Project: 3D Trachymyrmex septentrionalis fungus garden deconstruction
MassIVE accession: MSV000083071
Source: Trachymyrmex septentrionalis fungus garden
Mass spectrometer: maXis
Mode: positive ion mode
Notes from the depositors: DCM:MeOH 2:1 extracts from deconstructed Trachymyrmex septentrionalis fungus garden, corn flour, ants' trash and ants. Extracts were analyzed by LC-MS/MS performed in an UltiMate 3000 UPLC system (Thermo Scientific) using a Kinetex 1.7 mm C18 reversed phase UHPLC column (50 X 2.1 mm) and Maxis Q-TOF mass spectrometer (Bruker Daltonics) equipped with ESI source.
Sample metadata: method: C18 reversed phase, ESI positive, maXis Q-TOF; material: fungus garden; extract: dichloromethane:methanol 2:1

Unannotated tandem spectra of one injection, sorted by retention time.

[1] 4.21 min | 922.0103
│ M/Z │ Abundance % │
│ 922.010 │ 100 │
│ 174.055 │ 16 │
│ 213.124 │ 12 │
│ 523.113 │ 9 │
│ 483.199 │ 8 │
│ 664.063 │ 7 │
│ 795.219 │ 7 │
│ 789.989 │ 6 │
│ 174.107 │ 6 │
│ 240.110 │ 6 │
│ 415.150 │ 6 │
│ 337.197 │ 6 │
│ 315.195 │ 6 │
│ 729.978 │ 6 │
│ 162.054 │ 5 │
│ 320.984 │ 5 │
│ 552.279 │ 5 │
│ 155.020 │ 5 │
│ 422.074 │ 5 │
│ 535.245 │ 5 │
│ 572.079 │ 5 │
│ 317.166 │ 5 │

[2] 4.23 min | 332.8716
│ M/Z │ Abundance % │
│ 202.107 │ 100 │
│ 216.125 │ 53 │
│ 102.096 │ 22 │
│ 145.053 │ 19 │
│ 217.126 │ 15 │
│ 227.136 │ 15 │
│ 245.153 │ 12 │
│ 331.206 │ 11 │
│ 159.061 │ 11 │
│ 110.080 │ 10 │
│ 228.128 │ 10 │
│ 242.135 │ 9 │
│ 190.168 │ 6 │
│ 111.043 │ 6 │
│ 213.109 │ 6 │
│ 251.086 │ 6 │
│ 254.081 │ 6 │
│ 128.112 │ 6 │
│ 279.173 │ 6 │
│ 295.107 │ 6 │
│ 299.104 │ 6 │
│ 174.073 │ 6 │

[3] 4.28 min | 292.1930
│ M/Z │ Abundance % │
│ 202.108 │ 100 │
│ 102.094 │ 29 │
│ 216.123 │ 28 │
│ 145.051 │ 22 │
│ 162.078 │ 18 │
│ 203.112 │ 17 │
│ 227.139 │ 13 │
│ 228.123 │ 11 │
│ 173.126 │ 10 │
│ 285.179 │ 9 │
│ 157.009 │ 9 │
│ 121.065 │ 8 │
│ 230.099 │ 8 │
│ 235.099 │ 7 │
│ 160.077 │ 7 │
│ 99.076 │ 7 │
│ 128.039 │ 7 │
│ 234.180 │ 7 │
│ 126.055 │ 6 │
│ 217.113 │ 6 │
│ 236.208 │ 6 │
│ 100.048 │ 6 │

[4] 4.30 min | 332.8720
│ M/Z │ Abundance % │
│ 202.109 │ 100 │
│ 203.112 │ 24 │
│ 143.098 │ 20 │
│ 216.122 │ 19 │
│ 245.149 │ 13 │
│ 123.115 │ 12 │
│ 159.065 │ 11 │
│ 102.094 │ 11 │
│ 145.050 │ 10 │
│ 228.125 │ 9 │
│ 331.207 │ 8 │
│ 129.051 │ 7 │
│ 128.107 │ 7 │
│ 210.856 │ 7 │
│ 269.046 │ 7 │
│ 124.122 │ 6 │
│ 110.074 │ 6 │
│ 221.984 │ 6 │
│ 229.085 │ 6 │
│ 140.151 │ 6 │
│ 165.094 │ 6 │
│ 140.033 │ 5 │

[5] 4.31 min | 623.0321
│ M/Z │ Abundance % │
│ 540.006 │ 100 │
│ 623.032 │ 92 │
│ 477.989 │ 38 │
│ 558.016 │ 32 │
│ 393.971 │ 23 │
│ 475.994 │ 22 │
│ 455.986 │ 19 │
│ 415.971 │ 15 │
│ 413.977 │ 14 │
│ 541.009 │ 12 │
│ 331.954 │ 11 │
│ 351.960 │ 9 │
│ 289.945 │ 7 │
│ 457.982 │ 6 │
│ 269.938 │ 5 │
│ 333.951 │ 5 │
│ 287.947 │ 4 │
│ 353.957 │ 4 │
│ 478.989 │ 4 │
│ 373.965 │ 4 │
│ 395.967 │ 4 │
│ 291.938 │ 4 │

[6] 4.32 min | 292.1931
│ M/Z │ Abundance % │
│ 202.107 │ 100 │
│ 102.095 │ 28 │
│ 123.120 │ 16 │
│ 107.052 │ 15 │
│ 145.052 │ 14 │
│ 216.123 │ 12 │
│ 193.142 │ 8 │
│ 163.111 │ 8 │
│ 245.158 │ 8 │
│ 103.098 │ 8 │
│ 143.096 │ 7 │
│ 144.066 │ 7 │
│ 103.061 │ 7 │
│ 123.080 │ 6 │
│ 203.103 │ 6 │
│ 218.072 │ 5 │
│ 147.115 │ 5 │
│ 214.162 │ 5 │
│ 106.073 │ 5 │
│ 110.098 │ 5 │
│ 133.103 │ 5 │
│ 129.072 │ 5 │

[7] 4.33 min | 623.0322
│ M/Z │ Abundance % │
│ 540.006 │ 100 │
│ 623.032 │ 92 │
│ 477.989 │ 42 │
│ 558.016 │ 34 │
│ 475.992 │ 23 │
│ 393.969 │ 23 │
│ 455.986 │ 22 │
│ 413.977 │ 15 │
│ 415.972 │ 14 │
│ 331.953 │ 13 │
│ 541.007 │ 11 │
│ 351.960 │ 10 │
│ 289.942 │ 8 │
│ 457.983 │ 7 │
│ 353.956 │ 6 │
│ 291.938 │ 5 │
│ 269.938 │ 5 │
│ 395.965 │ 5 │
│ 287.948 │ 4 │
│ 373.965 │ 4 │
│ 333.947 │ 4 │
│ 478.987 │ 4 │

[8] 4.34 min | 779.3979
│ M/Z │ Abundance % │
│ 258.144 │ 100 │
│ 296.091 │ 79 │
│ 268.098 │ 44 │
│ 161.094 │ 33 │
│ 409.172 │ 24 │
│ 259.143 │ 18 │
│ 297.096 │ 13 │
│ 269.100 │ 12 │
│ 410.171 │ 9 │
│ 144.066 │ 9 │
│ 381.183 │ 7 │
│ 371.236 │ 7 │
│ 260.149 │ 5 │
│ 241.113 │ 5 │
│ 166.052 │ 4 │
│ 411.182 │ 4 │
│ 109.104 │ 4 │
│ 402.147 │ 3 │
│ 110.072 │ 3 │
│ 162.098 │ 3 │
│ 293.215 │ 3 │
│ 713.163 │ 3 │

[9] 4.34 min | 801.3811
│ M/Z │ Abundance % │
│ 801.381 │ 100 │
│ 393.204 │ 10 │
│ 280.125 │ 9 │
│ 159.066 │ 6 │
│ 220.111 │ 6 │
│ 488.096 │ 6 │
│ 150.059 │ 6 │
│ 332.945 │ 5 │
│ 424.254 │ 5 │
│ 421.174 │ 5 │
│ 216.113 │ 5 │
│ 403.161 │ 5 │
│ 455.181 │ 5 │
│ 492.061 │ 5 │
│ 299.257 │ 5 │
│ 506.301 │ 5 │
│ 517.256 │ 5 │
│ 585.931 │ 5 │
│ 169.096 │ 5 │
│ 296.086 │ 5 │
│ 469.277 │ 5 │
│ 481.078 │ 4 │

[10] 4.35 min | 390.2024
│ M/Z │ Abundance % │
│ 268.098 │ 100 │
│ 202.110 │ 30 │
│ 296.094 │ 24 │
│ 258.147 │ 17 │
│ 241.115 │ 16 │
│ 297.091 │ 13 │
│ 216.123 │ 12 │
│ 269.099 │ 12 │
│ 102.091 │ 11 │
│ 285.184 │ 8 │
│ 149.026 │ 7 │
│ 223.118 │ 6 │
│ 159.067 │ 6 │
│ 320.983 │ 6 │
│ 309.967 │ 6 │
│ 145.020 │ 5 │
│ 144.057 │ 5 │
│ 309.260 │ 5 │
│ 133.972 │ 5 │
│ 156.105 │ 5 │
│ 245.147 │ 5 │
│ 123.117 │ 5 │

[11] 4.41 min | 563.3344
│ M/Z │ Abundance % │
│ 563.340 │ 100 │
│ 363.166 │ 33 │
│ 407.191 │ 13 │
│ 545.320 │ 13 │
│ 546.329 │ 13 │
│ 364.168 │ 11 │
│ 177.084 │ 6 │
│ 487.336 │ 6 │
│ 247.084 │ 6 │
│ 505.329 │ 5 │
│ 333.176 │ 5 │
│ 285.123 │ 5 │
│ 349.180 │ 5 │
│ 102.094 │ 5 │
│ 418.143 │ 4 │
│ 561.337 │ 4 │
│ 503.367 │ 4 │
│ 198.091 │ 4 │
│ 408.206 │ 4 │
│ 544.135 │ 4 │
│ 184.072 │ 4 │
│ 365.052 │ 4 │

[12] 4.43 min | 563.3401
│ M/Z │ Abundance % │
│ 563.340 │ 100 │
│ 363.159 │ 32 │
│ 545.339 │ 13 │
│ 505.336 │ 12 │
│ 365.170 │ 9 │
│ 561.335 │ 8 │
│ 364.165 │ 8 │
│ 263.097 │ 7 │
│ 546.334 │ 7 │
│ 267.122 │ 7 │
│ 231.073 │ 6 │
│ 361.221 │ 6 │
│ 257.193 │ 6 │
│ 363.118 │ 6 │
│ 223.050 │ 6 │
│ 301.137 │ 6 │
│ 535.188 │ 6 │
│ 440.173 │ 6 │
│ 123.124 │ 5 │
│ 545.249 │ 5 │
│ 275.194 │ 5 │
│ 339.216 │ 5 │
